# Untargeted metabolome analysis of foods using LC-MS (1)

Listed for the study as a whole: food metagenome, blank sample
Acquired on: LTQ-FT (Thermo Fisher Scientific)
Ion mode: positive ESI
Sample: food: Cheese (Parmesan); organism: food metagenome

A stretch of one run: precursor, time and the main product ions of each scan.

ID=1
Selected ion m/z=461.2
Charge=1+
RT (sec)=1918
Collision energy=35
454.5;8.3
452.8;6.2
451.9;3.6
443.3;79.3
442.7;24.1
428.9;3.5
425.2;11.2
424.4;2.8
423.4;19.4
420.8;4.2
418.5;4.3
417.4;13.8
413.0;2.5
411.9;17.4
411.3;38.1
409.3;2.6
403.0;5.7
384.6;3.3
365.4;2.6
362.9;7.9
353.3;2.4
342.1;17.8
331.2;2.9
330.1;3.8
324.1;5.7
314.1;49.3
297.3;3.5
279.2;100.0
261.2;6.7
259.2;4.0
243.0;7.3
229.1;4.0
212.7;2.4
206.3;3.0
186.1;2.4
148.0;48.2
//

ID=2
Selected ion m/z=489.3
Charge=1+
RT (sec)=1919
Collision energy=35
471.2;27.4
470.5;2.6
461.3;2.1
453.2;5.3
443.4;2.6
405.5;3.8
342.1;59.9
324.1;54.1
296.1;11.6
261.1;36.6
260.2;4.7
247.1;100.0
244.4;2.8
243.1;24.0
225.2;5.7
185.2;2.4
148.0;18.0
//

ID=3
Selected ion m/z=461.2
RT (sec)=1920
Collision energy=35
453.0;8.2
452.0;32.3
444.3;4.9
443.2;78.1
442.5;20.9
426.3;4.1
425.3;11.5
423.5;44.1
417.4;11.3
412.6;6.6
411.4;58.8
409.5;3.8
399.5;3.4
365.4;5.6
360.1;4.3
353.7;3.8
342.2;22.5
332.1;4.0
331.0;3.6
325.3;7.3
324.1;15.7
314.3;51.6
312.3;4.0
287.2;5.6
279.0;100.0
261.2;18.8
260.4;3.7
259.2;16.3
253.1;3.7
243.3;6.5
229.2;8.2
201.1;4.0
198.3;3.9
175.1;4.3
169.2;6.9
148.0;62.4
//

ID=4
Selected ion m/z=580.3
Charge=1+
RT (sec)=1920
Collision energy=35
571.7;16.5
570.8;39.4
563.3;39.8
558.9;6.6
544.4;23.5
534.2;11.6
516.0;8.4
514.1;20.6
513.2;35.3
498.4;45.2
475.1;8.5
473.7;58.2
470.4;23.6
467.1;18.1
466.4;3.3
465.4;5.2
435.4;22.8
418.3;12.9
417.4;11.4
386.2;9.9
379.0;7.3
377.2;15.5
356.2;8.1
352.1;100.0
349.1;6.2
318.2;15.2
289.3;34.7
277.1;29.1
253.3;9.7
249.3;7.0
200.9;2.9
//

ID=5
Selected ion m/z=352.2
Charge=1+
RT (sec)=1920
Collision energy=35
277.1;100.0
249.1;5.1
//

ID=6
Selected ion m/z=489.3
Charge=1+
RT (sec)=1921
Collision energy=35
480.1;6.2
471.3;35.4
470.3;14.7
466.1;3.0
453.2;7.3
445.3;2.2
342.0;92.7
324.1;67.2
313.9;2.6
296.2;13.5
288.2;2.8
261.2;50.5
259.9;2.4
247.1;100.0
245.2;2.0
244.1;3.4
243.0;23.4
230.2;2.2
229.0;6.2
215.1;6.5
200.9;2.1
175.3;2.4
148.0;16.3
147.0;2.8
//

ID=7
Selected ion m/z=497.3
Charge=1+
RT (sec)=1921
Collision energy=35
488.9;2.9
480.3;8.8
479.3;4.8
422.3;2.4
365.3;2.6
343.3;6.0
286.2;2.2
268.2;6.8
230.0;100.0
213.1;10.3
173.1;3.9
//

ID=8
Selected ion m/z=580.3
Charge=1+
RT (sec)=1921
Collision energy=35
571.6;13.8
570.8;24.0
565.8;8.8
562.6;9.4
559.0;3.4
541.9;9.0
534.9;8.7
534.2;4.9
526.0;5.0
522.4;7.3
513.3;3.7
496.3;6.4
490.3;5.7
487.4;5.2
483.6;7.6
475.3;4.3
473.9;15.4
464.5;18.3
463.5;6.6
452.2;4.3
451.4;17.2
444.1;3.4
423.9;5.2
405.3;3.5
374.2;4.5
352.1;100.0
330.3;3.0
318.1;36.7
294.1;4.8
277.2;22.6
269.0;7.8
263.4;6.8
249.2;4.2
229.9;3.5
206.4;3.9
201.1;5.8
//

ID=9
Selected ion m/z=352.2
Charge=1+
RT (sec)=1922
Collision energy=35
277.1;100.0
249.1;5.0
//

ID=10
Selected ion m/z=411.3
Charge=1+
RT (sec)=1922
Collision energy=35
213.1;100.0
//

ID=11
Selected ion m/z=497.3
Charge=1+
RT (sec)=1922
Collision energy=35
489.5;3.2
480.4;4.5
479.1;6.7
440.3;2.8
365.4;3.0
343.2;6.9
337.0;2.2
268.2;7.3
235.1;2.2
230.1;100.0
213.0;6.4
173.0;6.3
//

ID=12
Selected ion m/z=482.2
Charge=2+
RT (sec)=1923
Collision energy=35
818.4;2.2
817.8;3.3
761.5;3.3
721.5;31.8
720.5;100.0
719.4;10.3
702.5;15.1
701.9;2.4
697.5;2.5
607.5;13.0
559.4;5.3
474.3;4.1
473.5;11.4
465.1;3.4
460.0;2.4
427.1;2.3
423.5;2.4
417.5;2.7
410.0;5.1
409.4;6.6
405.3;9.4
400.6;12.4
395.5;3.6
357.4;11.0
336.2;2.2
245.3;4.9
244.1;46.5
227.1;3.6
//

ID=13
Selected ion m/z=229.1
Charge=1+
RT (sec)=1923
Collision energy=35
211.0;72.0
183.1;100.0
118.0;5.8
116.0;6.3
//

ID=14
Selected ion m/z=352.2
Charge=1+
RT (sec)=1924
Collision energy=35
277.1;100.0
249.1;5.8
//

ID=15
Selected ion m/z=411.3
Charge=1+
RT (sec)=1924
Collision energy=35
213.1;100.0
//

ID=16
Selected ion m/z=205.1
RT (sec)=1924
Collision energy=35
188.0;100.0
//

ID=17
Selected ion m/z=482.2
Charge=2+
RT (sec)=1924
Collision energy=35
817.6;3.9
721.5;40.5
720.5;100.0
719.8;9.3
703.6;3.1
702.5;8.1
697.3;2.4
696.3;3.8
607.3;5.6
559.3;4.9
520.4;2.6
473.9;5.8
473.2;6.1
465.0;2.1
418.2;2.2
409.4;12.4
405.3;6.0
400.5;3.9
357.1;2.3
245.2;5.7
244.2;41.2
//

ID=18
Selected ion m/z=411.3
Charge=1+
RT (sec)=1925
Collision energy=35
213.1;100.0
//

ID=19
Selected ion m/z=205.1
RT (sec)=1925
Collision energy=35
188.0;100.0
//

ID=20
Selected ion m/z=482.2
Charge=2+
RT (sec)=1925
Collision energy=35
818.6;2.2
817.4;5.5
761.5;4.5
721.5;39.9
720.5;100.0
719.8;12.9
703.5;5.8
702.4;14.1
696.5;4.5
607.5;7.5
559.5;2.6
473.6;9.4
464.7;4.5
409.8;2.1
409.2;7.3
405.5;4.5
404.9;2.2
400.2;4.6
395.4;5.2
386.4;2.4
357.3;6.4
245.3;6.2
244.1;48.2
227.2;2.4
//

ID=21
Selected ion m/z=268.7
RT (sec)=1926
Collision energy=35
262.6;5.1
261.0;3.7
259.9;100.0
258.0;5.5
251.3;3.1
250.5;30.7
249.4;6.1
245.9;14.4
244.2;10.8
243.2;78.9
241.2;5.4
240.1;28.5
238.2;3.1
227.6;2.7
225.7;3.0
224.3;10.7
222.1;8.1
215.1;15.4
209.2;5.0
203.6;5.4
202.2;2.5
166.2;16.3
129.1;7.9
121.1;3.2
120.0;31.4
86.0;43.4
83.9;5.0
//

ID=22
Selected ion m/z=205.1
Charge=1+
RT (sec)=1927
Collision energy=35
188.0;100.0
//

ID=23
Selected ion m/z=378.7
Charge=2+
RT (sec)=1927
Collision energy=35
609.5;8.4
591.5;2.2
514.3;4.8
513.2;20.8
495.4;14.1
494.3;100.0
477.4;5.2
476.5;6.9
466.3;2.9
400.3;5.6
382.3;2.8
370.9;15.8
370.0;95.6
361.3;5.3
360.6;9.2
357.3;4.7
355.9;14.3
339.4;3.2
321.9;14.2
321.2;50.3
312.8;11.5
306.0;2.5
305.2;13.2
264.2;7.3
263.1;66.1
251.2;3.0
244.2;5.5
229.1;9.2
227.1;2.6
226.0;13.7
209.2;2.9
198.0;2.7
//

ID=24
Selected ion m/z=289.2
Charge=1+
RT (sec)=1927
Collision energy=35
280.6;2.3
272.1;17.0
271.2;69.5
256.1;2.1
255.2;38.1
254.2;8.1
243.3;3.1
230.1;47.0
229.1;66.9
211.2;5.2
186.2;2.6
175.0;100.0
158.1;10.7
157.4;5.5
140.1;2.5
116.0;11.5
115.0;6.4
114.0;5.4
113.0;3.5
112.0;3.2
//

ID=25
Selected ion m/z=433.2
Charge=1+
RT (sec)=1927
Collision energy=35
415.4;9.0
414.2;2.7
336.2;78.8
318.3;7.6
316.0;4.2
247.0;6.6
235.2;3.0
205.1;100.0
188.1;34.2
146.0;2.6
//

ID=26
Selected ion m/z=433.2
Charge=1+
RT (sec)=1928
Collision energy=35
423.7;2.4
422.3;3.6
415.4;11.9
414.8;6.2
337.3;2.6
336.3;97.4
334.3;2.2
318.2;5.5
316.1;7.0
247.1;8.1
239.2;4.1
235.1;2.9
228.9;3.3
205.0;100.0
188.1;32.0
146.1;2.2
//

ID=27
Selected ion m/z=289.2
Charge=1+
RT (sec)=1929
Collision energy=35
272.2;7.7
271.2;53.9
265.7;2.4
255.2;36.8
254.1;6.4
247.1;3.4
243.0;2.2
230.1;30.5
229.1;58.2
211.1;4.6
185.2;2.1
175.1;100.0
158.1;7.1
157.0;4.6
116.0;19.7
114.9;8.2
114.1;3.0
113.0;2.3
111.9;2.7
//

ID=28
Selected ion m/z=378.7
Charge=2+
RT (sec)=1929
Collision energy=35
610.2;2.9
609.3;6.8
591.5;2.5
514.4;4.7
513.3;25.2
512.3;2.0
495.4;18.3
494.3;100.0
477.5;8.6
476.4;10.3
466.4;2.0
400.3;3.6
370.9;8.8
370.0;78.8
366.2;3.0
361.7;3.5
360.8;2.9
356.5;4.3
355.8;8.1
339.5;5.8
321.9;11.3
321.2;44.8
313.4;3.8
312.7;4.2
305.2;17.7
264.2;6.9
263.1;57.4
251.2;3.4
246.1;3.5
244.2;3.0
234.2;2.2
229.0;5.3
226.0;15.1
129.1;2.2
//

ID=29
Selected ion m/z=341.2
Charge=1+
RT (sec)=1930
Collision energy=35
323.2;61.7
305.2;10.9
295.2;2.9
279.2;7.5
210.0;2.0
156.0;100.0
109.9;12.2
//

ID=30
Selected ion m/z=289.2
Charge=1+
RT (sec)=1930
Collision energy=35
279.8;2.1
272.2;11.5
271.2;67.1
255.1;40.0
254.0;5.5
243.3;4.0
230.1;47.5
229.2;79.6
211.2;9.3
209.2;3.6
175.1;100.0
158.1;16.6
157.0;4.1
140.0;2.0
116.0;13.3
115.0;13.4
114.0;3.7
113.0;4.6
//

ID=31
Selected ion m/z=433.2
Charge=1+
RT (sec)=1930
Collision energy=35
415.3;2.6
414.2;2.7
394.9;2.7
337.5;5.1
336.3;41.3
318.1;4.0
316.3;4.0
247.2;3.9
235.1;3.6
229.1;3.9
205.1;100.0
188.1;19.9
187.3;3.2
145.8;4.4
//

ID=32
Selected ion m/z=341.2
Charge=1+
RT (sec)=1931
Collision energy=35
323.3;67.1
305.2;8.3
279.1;6.0
210.1;3.0
156.1;100.0
109.9;16.3
//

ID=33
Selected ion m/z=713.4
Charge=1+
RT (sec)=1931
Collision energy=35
696.4;6.2
695.1;4.5
585.3;17.4
566.5;10.6
549.5;6.8
486.4;100.0
469.5;2.8
468.4;2.6
451.2;2.9
438.2;3.5
436.3;2.1
432.4;3.0
431.5;2.3
422.3;3.5
339.3;12.0
226.1;6.5
//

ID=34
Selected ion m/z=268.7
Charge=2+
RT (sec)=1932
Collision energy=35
424.4;12.6
423.3;100.0
406.3;4.5
405.3;16.2
389.3;18.5
294.2;17.2
259.9;16.5
258.3;2.0
245.7;2.8
243.1;8.1
240.1;3.1
222.2;3.5
215.1;6.5
166.1;2.1
120.0;6.7
85.9;5.2
//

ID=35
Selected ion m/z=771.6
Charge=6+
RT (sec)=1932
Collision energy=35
1998.3;21.6
1963.6;4.3
1931.0;7.4
1898.2;10.4
1818.8;7.2
1016.9;3.9
857.6;13.5
838.4;21.9
824.6;12.0
823.9;5.4
817.5;4.0
810.4;11.4
804.4;4.7
762.2;6.3
761.4;15.7
760.7;9.6
758.5;7.3
757.8;8.8
756.1;4.7
755.2;50.1
754.6;21.2
751.7;24.1
750.7;23.0
747.8;100.0
747.2;10.4
744.8;28.0
743.5;4.4
742.0;18.0
741.1;4.4
740.4;8.6
739.1;7.6
738.1;5.1
737.0;5.8
734.1;18.4
727.9;4.7
725.6;4.7
//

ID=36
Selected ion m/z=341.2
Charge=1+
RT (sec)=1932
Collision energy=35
323.2;64.4
305.3;9.8
279.3;6.7
210.0;2.1
156.1;100.0
109.9;14.9
//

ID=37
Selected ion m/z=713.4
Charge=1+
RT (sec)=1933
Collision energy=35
696.5;3.7
695.3;3.3
585.5;14.6
566.5;9.3
549.5;4.0
486.3;100.0
469.4;3.8
422.3;4.1
339.3;12.3
226.1;6.0
//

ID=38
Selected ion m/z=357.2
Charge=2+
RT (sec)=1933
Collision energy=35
567.4;2.0
566.4;58.6
549.5;2.3
487.4;4.1
486.3;100.0
453.3;14.3
449.4;2.5
431.4;3.0
389.2;3.8
348.9;5.0
348.3;16.6
340.1;2.0
339.3;2.5
325.2;3.0
283.6;3.5
263.2;2.1
261.2;6.2
228.2;36.1
183.2;3.8
148.0;9.6
129.0;4.4
//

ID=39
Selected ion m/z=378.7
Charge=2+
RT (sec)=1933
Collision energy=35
610.5;2.2
609.4;8.9
514.3;4.4
513.3;22.9
495.4;23.4
494.3;85.5
477.4;7.5
476.3;9.7
466.5;3.5
400.2;5.2
370.9;9.9
370.0;100.0
364.3;3.0
361.4;7.8
360.5;4.8
357.2;3.0
355.9;15.3
339.2;5.8
321.9;7.1
321.3;57.4
313.3;2.2
312.7;13.4
305.2;12.2
264.2;4.1
263.1;65.4
251.1;2.2
247.4;3.0
229.2;5.8
227.0;3.2
226.1;14.5
221.0;2.1
209.2;2.6
//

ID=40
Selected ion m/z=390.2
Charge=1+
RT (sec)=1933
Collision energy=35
372.2;100.0
354.3;6.1
289.3;2.9
288.3;2.0
276.2;2.2
259.2;5.2
258.5;3.0
241.1;4.4
132.0;8.5
129.0;2.6
//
